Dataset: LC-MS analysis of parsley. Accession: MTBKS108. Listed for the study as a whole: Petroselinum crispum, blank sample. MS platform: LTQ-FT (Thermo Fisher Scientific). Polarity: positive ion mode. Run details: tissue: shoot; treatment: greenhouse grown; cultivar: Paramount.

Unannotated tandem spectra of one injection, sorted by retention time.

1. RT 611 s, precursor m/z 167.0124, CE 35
125.9380 | 100

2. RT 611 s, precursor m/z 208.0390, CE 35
133.0077 | 4,
134.0799 | 4,
136.1249 | 3,
137.9376 | 4,
151.0165 | 8,
151.9849 | 9,
161.9349 | 21,
164.1039 | 3,
167.0019 | 100,
179.9092 | 5,
184.9328 | 15,
186.8822 | 11,
190.1716 | 9,
195.8928 | 12,
198.9846 | 7

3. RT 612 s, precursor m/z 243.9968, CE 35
185.0405 | 100,
196.0554 | 4,
197.0090 | 3,
197.9535 | 48,
201.0355 | 2,
202.9378 | 75,
205.1160 | 2,
214.1262 | 2,
215.7956 | 14,
220.9207 | 11,
226.0798 | 44,
231.9702 | 2,
232.8199 | 2,
234.9168 | 13

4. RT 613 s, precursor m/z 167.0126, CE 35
125.8329 | 100

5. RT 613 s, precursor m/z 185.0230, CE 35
140.0467 | 2,
140.9599 | 63,
143.8931 | 100

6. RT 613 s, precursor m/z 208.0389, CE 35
133.0965 | 4,
138.0188 | 8,
146.1411 | 3,
147.0252 | 3,
149.0046 | 3,
150.9766 | 12,
151.9789 | 6,
161.9702 | 16,
166.9160 | 100,
178.0471 | 3,
180.0101 | 4,
184.7946 | 15,
187.0106 | 9,
190.0621 | 7,
192.0875 | 3

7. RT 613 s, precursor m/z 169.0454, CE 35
127.9219 | 100,
145.8245 | 5

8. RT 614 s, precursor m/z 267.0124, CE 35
221.0368 | 7,
226.0392 | 100,
243.8484 | 16,
249.1124 | 5

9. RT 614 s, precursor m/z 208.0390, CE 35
88.8860 | 5,
123.1414 | 3,
133.0144 | 6,
134.0469 | 6,
145.0206 | 4,
146.1305 | 5,
148.9957 | 4,
151.1039 | 12,
152.0700 | 5,
161.9757 | 24,
163.9875 | 5,
166.9257 | 100,
179.9217 | 14,
184.8173 | 12,
187.1996 | 28,
189.2084 | 3,
190.1846 | 9,
195.9321 | 3,
199.0612 | 3

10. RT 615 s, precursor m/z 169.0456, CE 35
127.8968 | 100,
145.8146 | 7

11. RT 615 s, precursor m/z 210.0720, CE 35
83.9281 | 2,
146.9525 | 9,
162.0379 | 13,
163.9769 | 22,
169.0014 | 100,
175.2128 | 4,
180.9642 | 7,
182.1071 | 18,
183.0868 | 2,
187.0643 | 14,
191.8477 | 29,
193.1743 | 20,
194.0247 | 5,
197.8347 | 11,
201.0631 | 4

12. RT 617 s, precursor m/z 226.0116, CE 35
119.9891 | 3,
179.9897 | 5,
182.1035 | 3,
184.9263 | 100,
197.8869 | 2,
202.8654 | 17,
204.9536 | 3,
208.1009 | 4

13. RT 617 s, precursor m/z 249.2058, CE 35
100.9781 | 5,
115.0249 | 28,
116.9404 | 14,
158.9924 | 2,
172.9548 | 100,
174.9433 | 10,
188.9095 | 4,
203.0714 | 8,
204.8383 | 3,
208.0965 | 3,
231.0891 | 24

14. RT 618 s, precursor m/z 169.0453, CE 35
127.9238 | 100,
145.8531 | 5,
150.9956 | 2

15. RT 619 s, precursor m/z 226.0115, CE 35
120.0084 | 3,
142.8235 | 2,
179.8950 | 7,
182.1481 | 2,
183.7860 | 2,
184.9886 | 100,
196.1477 | 2,
197.9286 | 3,
202.9046 | 16,
205.0913 | 8,
208.0848 | 5,
210.0188 | 2,
216.8702 | 4,
220.9835 | 3

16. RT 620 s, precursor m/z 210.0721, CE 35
84.1126 | 7,
99.0438 | 3,
129.0914 | 5,
130.1394 | 2,
149.9527 | 2,
153.8317 | 2,
163.9642 | 13,
165.0909 | 5,
168.1422 | 24,
168.9942 | 100,
174.0035 | 2,
177.9084 | 4,
180.1421 | 4,
181.1163 | 3,
183.9685 | 4,
186.8074 | 20,
187.9588 | 10,
190.1214 | 2,
191.8715 | 85,
193.1278 | 26,
195.1092 | 6,
201.0273 | 27

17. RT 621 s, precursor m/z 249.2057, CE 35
114.8829 | 31,
117.0244 | 11,
159.0072 | 6,
173.0340 | 100,
174.9981 | 7,
188.8874 | 3,
193.1266 | 6,
202.9039 | 22,
204.9175 | 7,
207.9541 | 3,
221.0815 | 3,
226.2637 | 2,
227.8902 | 3,
230.9776 | 13

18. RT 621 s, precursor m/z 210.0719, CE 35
86.0746 | 2,
108.9002 | 4,
122.0687 | 3,
126.1309 | 3,
127.1263 | 2,
130.1618 | 4,
138.0980 | 4,
142.0318 | 5,
144.1559 | 2,
146.8551 | 8,
150.1287 | 8,
152.1357 | 4,
164.0010 | 10,
165.0654 | 6,
167.8205 | 29,
168.9773 | 100,
174.0889 | 4,
179.1698 | 14,
181.7956 | 9,
187.1593 | 8,
188.9897 | 20,
191.9020 | 87,
193.0105 | 25,
194.0621 | 5,
195.0401 | 11,
197.9449 | 2,
198.8934 | 3,
200.8164 | 12

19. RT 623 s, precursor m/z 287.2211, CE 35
124.9957 | 15,
159.0249 | 8,
161.0121 | 16,
171.1658 | 9,
173.0031 | 9,
175.0565 | 14,
186.8621 | 5,
201.0770 | 12,
203.1120 | 15,
213.2263 | 18,
216.9338 | 8,
223.1858 | 12,
225.0244 | 27,
229.2228 | 10,
232.8652 | 5,
240.9296 | 37,
243.8580 | 17,
245.9098 | 100,
259.2829 | 14,
266.9264 | 9,
269.1316 | 83,
270.1844 | 17,
271.0846 | 9,
272.0953 | 11,
275.2462 | 5,
277.9185 | 9,
278.8306 | 5,
284.9187 | 7

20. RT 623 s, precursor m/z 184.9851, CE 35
140.9914 | 90,
143.9104 | 100,
166.9426 | 3

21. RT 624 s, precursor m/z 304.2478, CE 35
113.1277 | 4,
136.0378 | 4,
142.1461 | 3,
165.2037 | 3,
171.9910 | 3,
190.9657 | 3,
199.2149 | 11,
218.9384 | 9,
220.1961 | 3,
220.8445 | 3,
229.9123 | 3,
242.7384 | 6,
245.0762 | 28,
246.0253 | 3,
248.0262 | 4,
258.1450 | 34,
259.1064 | 20,
261.0384 | 6,
262.8909 | 100,
263.8695 | 12,
267.8787 | 3,
268.8962 | 4,
275.1207 | 4,
276.2364 | 4,
277.1413 | 4,
280.7036 | 24,
286.2278 | 60,
287.1060 | 53

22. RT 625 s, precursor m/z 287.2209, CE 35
111.0282 | 7,
124.9950 | 5,
151.1113 | 4,
161.2114 | 8,
162.8578 | 4,
170.0067 | 4,
173.0210 | 4,
174.8445 | 29,
176.9174 | 7,
199.1823 | 9,
200.0365 | 9,
201.0632 | 4,
202.9836 | 19,
213.2376 | 10,
218.2469 | 4,
223.0228 | 9,
224.9673 | 18,
230.9993 | 5,
241.1833 | 26,
242.8398 | 11,
245.9823 | 60,
246.8124 | 4,
257.9899 | 4,
259.2550 | 12,
264.7734 | 4,
269.1642 | 100,
270.2097 | 10,
280.1054 | 7

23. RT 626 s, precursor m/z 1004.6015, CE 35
598.7201 | 100

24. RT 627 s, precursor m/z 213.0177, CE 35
84.0684 | 4,
87.9931 | 15,
95.0210 | 3,
96.9012 | 5,
110.0564 | 7,
111.0283 | 5,
121.1586 | 7,
125.0903 | 4,
127.1478 | 3,
131.0804 | 4,
139.0867 | 4,
142.0649 | 4,
143.0869 | 4,
149.1498 | 5,
154.0186 | 6,
155.0334 | 4,
166.9397 | 100,
168.9884 | 10,
171.2021 | 5,
171.9959 | 32,
181.1132 | 7,
182.8692 | 6,
184.9963 | 14,
192.1665 | 38,
193.0071 | 6,
195.1658 | 83,
201.1806 | 9,
204.1030 | 9

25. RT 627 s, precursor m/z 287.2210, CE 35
148.8957 | 24,
163.1349 | 7,
166.9440 | 7,
168.9189 | 6,
177.2084 | 16,
189.0496 | 8,
191.1709 | 15,
196.9751 | 8,
202.9091 | 70,
213.2304 | 16,
215.1075 | 7,
222.9686 | 23,
225.0140 | 42,
226.2258 | 6,
228.1006 | 8,
229.1438 | 20,
240.7426 | 29,
242.8952 | 12,
244.9837 | 14,
245.9587 | 74,
251.3059 | 13,
259.2545 | 32,
260.9031 | 6,
264.2638 | 19,
269.2067 | 100,
270.0685 | 20,
272.1948 | 28,
277.7219 | 12

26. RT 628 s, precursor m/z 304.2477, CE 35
166.0357 | 4,
218.8765 | 9,
220.8161 | 2,
233.0978 | 3,
244.1730 | 4,
244.9316 | 11,
258.0638 | 29,
258.9833 | 6,
261.1814 | 2,
262.9084 | 100,
263.9218 | 21,
268.3080 | 2,
269.7633 | 3,
272.8705 | 2,
274.3431 | 7,
275.7728 | 3,
280.8506 | 16,
283.2856 | 4,
286.2819 | 54,
287.0762 | 16,
292.2201 | 3,
295.0132 | 7,
297.0384 | 3

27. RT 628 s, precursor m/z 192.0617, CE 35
58.9658 | 3,
80.9585 | 2,
84.0121 | 2,
113.0014 | 3,
118.9828 | 30,
135.1537 | 9,
136.0083 | 22,
145.0008 | 2,
146.0169 | 12,
147.1390 | 3,
147.9886 | 5,
149.0426 | 11,
149.9682 | 39,
150.8776 | 87,
156.8142 | 5,
160.1825 | 8,
163.9286 | 100,
170.8395 | 37,
173.1825 | 4,
174.0502 | 51,
174.9006 | 4,
176.9213 | 25,
183.0394 | 10,
183.7907 | 8

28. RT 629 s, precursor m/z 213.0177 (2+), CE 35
71.0442 | 3,
88.0528 | 5,
96.9605 | 4,
98.9329 | 3,
107.0458 | 3,
110.1018 | 8,
118.9331 | 3,
141.4069 | 4,
151.0541 | 6,
153.1678 | 10,
157.0897 | 4,
166.2265 | 12,
166.9325 | 60,
168.9973 | 9,
169.9471 | 6,
171.4734 | 18,
172.0849 | 13,
177.2040 | 23,
183.2255 | 3,
184.1471 | 10,
185.0865 | 6,
188.8027 | 3,
189.7393 | 5,
192.3321 | 27,
194.5172 | 9,
195.2438 | 100,
200.8776 | 8,
204.0946 | 14

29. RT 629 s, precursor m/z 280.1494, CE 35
128.1448 | 7,
164.9807 | 10,
181.2206 | 2,
205.9176 | 4,
221.0309 | 3,
226.1040 | 30,
233.9402 | 4,
235.7884 | 3,
238.7989 | 16,
244.1443 | 72,
247.2979 | 2,
248.1500 | 2,
249.9354 | 4,
252.0297 | 2,
257.3120 | 3,
262.0945 | 100,
264.9630 | 6

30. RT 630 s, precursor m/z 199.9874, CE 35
84.0858 | 2,
158.8523 | 100,
181.0728 | 3,
182.0950 | 3,
183.0496 | 4
